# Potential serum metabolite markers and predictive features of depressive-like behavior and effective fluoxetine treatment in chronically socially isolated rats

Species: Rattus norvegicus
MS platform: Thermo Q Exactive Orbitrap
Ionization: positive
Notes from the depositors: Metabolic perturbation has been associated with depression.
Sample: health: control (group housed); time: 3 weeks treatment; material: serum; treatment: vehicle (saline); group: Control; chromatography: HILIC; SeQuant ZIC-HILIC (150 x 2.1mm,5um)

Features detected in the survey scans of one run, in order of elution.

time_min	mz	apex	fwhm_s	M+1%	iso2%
1.55	172.0963	3.1e5	13	-	-
1.55	299.1380	3.1e5	30	-	-
1.55	152.0701	2.5e5	13	-	-
1.55	160.0964	2.4e5	20	-	-
1.55	125.0706	2.3e5	20	-	-
1.55	198.1121	2.0e5	16	-	-
1.55	137.0707	1.8e5	19	-	-
1.55	181.0966	1.7e5	16	-	-
1.55	227.1383	1.7e5	20	-	-
1.55	255.1117	1.6e5	23	-	-
1.55	155.0810	1.5e5	16	-	-
1.55	142.0860	1.5e5	16	-	-
1.55	140.0702	1.5e5	23	-	-
1.55	80.0493	1.5e5	13	-	-
1.55	112.0755	1.5e5	13	-	-
1.55	251.1381	1.5e5	20	-	-
1.55	159.0913	1.4e5	10	-	-
1.55	188.0701	1.4e5	13	-	-
1.55	144.1016	1.4e5	13	-	-
1.55	183.1123	1.3e5	16	-	-
1.55	79.0413	1.1e5	16	-	-
1.55	182.0807	1.1e5	20	-	-
1.55	125.0958	9.2e4	20	-	-
1.55	144.0652	9.1e4	13	-	-
1.55	168.0651	7.5e4	26	-	-
1.55	244.1170	7.2e4	16	-	-
1.55	76.0392	7.0e4	19	-	-
1.61	219.1123	1.4e6	13	-	-
1.61	355.2620	1.4e6	10	-	-
1.61	373.2726	1.3e6	10	-	-
1.61	208.1328	9.1e5	13	-	-
1.61	247.1070	6.1e5	13	-	-
1.61	83.0575	4.6e5	26	-	-
1.61	118.0860	4.0e5	69	-	-
1.61	169.0967	3.2e5	10	-	-
1.61	225.1228	2.5e5	13	-	-
1.61	141.0656	2.4e5	16	-	-
1.61	67.0416	2.2e5	23	-	-
1.61	213.1228	2.2e5	13	-	-
1.61	83.0566	2.1e5	30	-	-
1.61	128.0702	1.5e5	19	-	-
1.61	110.0598	1.4e5	16	-	-
1.61	242.0651	1.3e5	20	-	-
1.61	170.0808	9.5e4	10	-	-
1.61	83.0674	8.7e4	68	-	-
1.61	141.1019	6.8e4	29	-	-
1.61	83.0399	6.5e4	29	-	-
1.66	281.0580	1.5e6	13	-	-
1.66	152.1066	3.9e5	16	-	-
1.66	104.0703	3.5e5	13	-	-
1.66	177.1017	2.8e5	13	-	-
1.66	128.1067	2.1e5	13	-	-
1.66	83.0549	1.4e5	72	-	-
1.66	139.1187	3.3e4	16	-	-
1.66	100.1118	2.8e4	33	-	-
1.66	112.0503	2.8e4	27	-	-
1.72	104.1067	9.8e5	13	-	-
1.72	342.3352	5.5e5	13	-	-
1.72	432.2789	5.1e5	10	-	-
1.72	134.0960	4.2e5	16	-	-
1.72	240.1413	3.0e5	16	-	-
1.72	370.3665	2.6e5	20	-	-
1.72	151.0862	2.1e5	20	-	-
1.77	96.0441	3.3e5	10	-	-
1.77	149.1070	3.0e5	16	-	-
1.77	184.0964	2.7e5	26	-	-
1.77	171.1124	1.2e5	23	-	-
1.77	182.9847	5.9e4	16	-	-
1.77	82.0525	4.2e4	26	-	-
1.82	108.0442	1.6e6	13	-	-
1.82	205.1331	7.3e5	13	-	-
1.82	269.0947	1.8e5	16	-	-
1.88	501.3493	1.8e5	13	-	-
1.88	66.0339	1.0e5	75	-	-
1.88	70.0651	6.4e4	42	-	-
1.93	475.3339	9.3e5	13	34	-
1.93	83.0575	5.6e5	29	-	-
1.93	769.2087	5.2e5	13	-	-
1.93	130.0649	4.5e5	26	-	-
1.93	64.0158	3.7e5	62	-	-
1.93	173.1281	3.3e5	13	-	-
1.93	224.0441	2.3e5	32	-	-
1.93	127.0498	2.0e5	13	-	-
1.93	199.1071	1.8e5	19	-	-
1.99	468.1695	6.3e5	13	-	-
1.99	458.2110	1.9e5	19	-	-
1.99	145.9851	1.0e5	60	-	-
2.04	408.2034	1.0e6	13	-	-
2.04	126.0911	1.0e6	10	-	-
2.04	207.0484	8.0e5	19	-	-
2.04	125.0101	2.8e5	16	-	-
2.04	221.1097	2.5e5	19	-	-
2.04	125.1070	2.3e5	19	-	-
2.04	209.0457	1.9e5	19	-	-
2.04	691.1993	1.8e5	16	-	-
2.04	125.0105	1.7e5	23	-	-
2.04	171.0800	1.5e5	29	-	-
2.04	224.1109	1.5e5	42	-	-
2.04	98.9992	5.9e4	32	-	-
2.09	224.0652	5.9e5	29	-	-
2.09	168.0803	5.1e5	26	-	-
2.09	225.0747	3.5e5	32	-	-
2.09	114.0103	2.4e5	26	-	-
2.09	226.0620	1.8e5	23	-	-
2.09	144.0566	1.8e5	19	-	-
2.09	143.0726	1.6e5	23	-	-
2.09	226.0433	1.4e5	23	-	-
2.09	167.0386	1.3e5	29	-	-
2.09	127.0070	1.1e5	36	-	-
2.09	156.0805	1.1e5	29	-	-
2.09	63.0221	9.5e4	16	-	-
2.09	122.9984	9.2e4	26	-	-
2.09	679.1611	8.7e4	19	-	-
2.09	115.0494	7.3e4	29	-	-
2.09	75.0218	6.0e4	23	-	-
2.14	128.0618	1.5e6	26	13	-
2.14	151.0306	1.4e6	26	13	32
2.14	153.0695	1.2e6	23	11	-
2.14	248.0830	1.1e6	29	13	34
2.14	141.0098	1.0e6	26	-	-
2.14	129.0696	1.0e6	26	8	-
2.14	140.0259	9.9e5	23	-	-
2.14	138.9942	9.8e5	26	11	34
2.14	154.0773	9.7e5	23	-	-
2.14	115.0538	8.6e5	26	11	-
2.14	227.0779	6.9e5	19	-	-
2.14	60.0445	6.7e5	39	-	-
2.14	143.0852	5.7e5	23	16	-
2.14	144.0931	4.1e5	23	-	-
2.14	116.0614	3.9e5	23	-	-
2.14	226.0652	3.9e5	26	-	-
2.14	152.0258	3.8e5	26	-	-
2.14	178.0415	3.7e5	23	-	-
2.14	172.0878	3.6e5	26	-	-
2.14	130.0774	3.4e5	23	-	-
2.14	209.0434	2.9e5	26	-	-
2.14	142.0230	2.8e5	26	-	-
2.14	143.0070	2.8e5	26	-	-
2.14	182.0363	2.6e5	23	-	-
2.14	101.0374	1.9e5	16	-	-
2.14	137.0144	1.9e5	19	-	-
2.14	142.0649	1.6e5	19	-	-
2.14	223.0750	1.6e5	19	-	-
2.14	136.0614	1.5e5	16	-	-
2.14	127.0534	1.2e5	29	-	-
2.14	89.0377	1.1e5	26	-	-
2.14	138.0096	1.1e5	29	-	-
2.14	102.0452	1.0e5	19	-	-
2.14	67.0540	1.0e5	23	-	-
2.14	180.0386	8.7e4	29	-	-
2.14	106.0649	8.3e4	39	-	-
2.20	534.1448	7.8e5	10	34	-
2.20	84.0572	7.5e5	127	-	-
2.20	447.1587	6.7e5	23	31	63
2.20	74.0963	4.2e5	69	-	-
2.20	224.1045	3.7e5	23	-	-
2.20	84.0806	2.8e5	124	-	-
2.20	67.0417	2.5e5	49	-	-
2.20	179.0697	2.2e5	32	-	-
2.20	179.0534	2.0e5	36	-	-
2.20	284.3304	1.6e5	33	-	-
2.20	116.0073	1.4e5	23	-	-
2.20	189.0417	1.1e5	19	-	-
2.20	77.0376	1.1e5	29	-	-
2.20	542.8230	9.2e4	39	-	-
2.20	102.0660	8.7e4	65	-	-
2.25	83.0579	5.5e5	39	-	-
2.25	170.0960	1.7e5	29	-	-
2.25	102.1275	1.5e5	101	-	-
2.31	564.3576	1.9e5	13	-	-
2.31	141.1020	1.6e5	16	-	-
2.31	226.1432	1.3e5	16	-	-
2.31	85.0670	7.3e4	43	-	-
2.36	272.0593	1.4e5	10	-	-
2.36	182.9848	8.2e4	36	-	-
2.36	160.0966	7.2e4	13	-	-
2.36	220.0883	5.9e4	13	-	-
2.36	168.1016	3.9e4	17	-	-
2.36	60.0809	3.4e4	23	-	-
2.36	230.2474	2.8e4	23	-	-
2.42	386.1355	6.0e5	26	-	-
2.42	60.0446	5.5e5	23	4	-
2.42	231.1333	4.8e5	10	-	-
2.42	342.3356	2.4e5	17	-	-
2.42	137.0595	2.2e5	13	-	-
2.42	125.0707	2.1e5	10	-	-
2.42	134.0809	1.5e5	13	-	-
2.42	282.1190	1.2e5	10	-	-
2.42	366.3353	1.0e5	26	-	-
2.42	309.0990	9.6e4	10	-	-
2.42	209.0917	8.1e4	17	-	-
2.42	147.0913	7.9e4	13	-	-
2.42	74.0599	7.5e4	46	-	-
2.42	103.9550	7.0e4	36	-	-
2.42	138.0911	5.2e4	36	-	-
2.42	172.0964	4.5e4	13	-	-
2.42	876.5549	4.0e4	33	54	-
2.42	102.0548	3.8e4	33	-	-
2.42	255.0906	3.5e4	13	-	-
2.42	128.0703	3.2e4	33	-	-
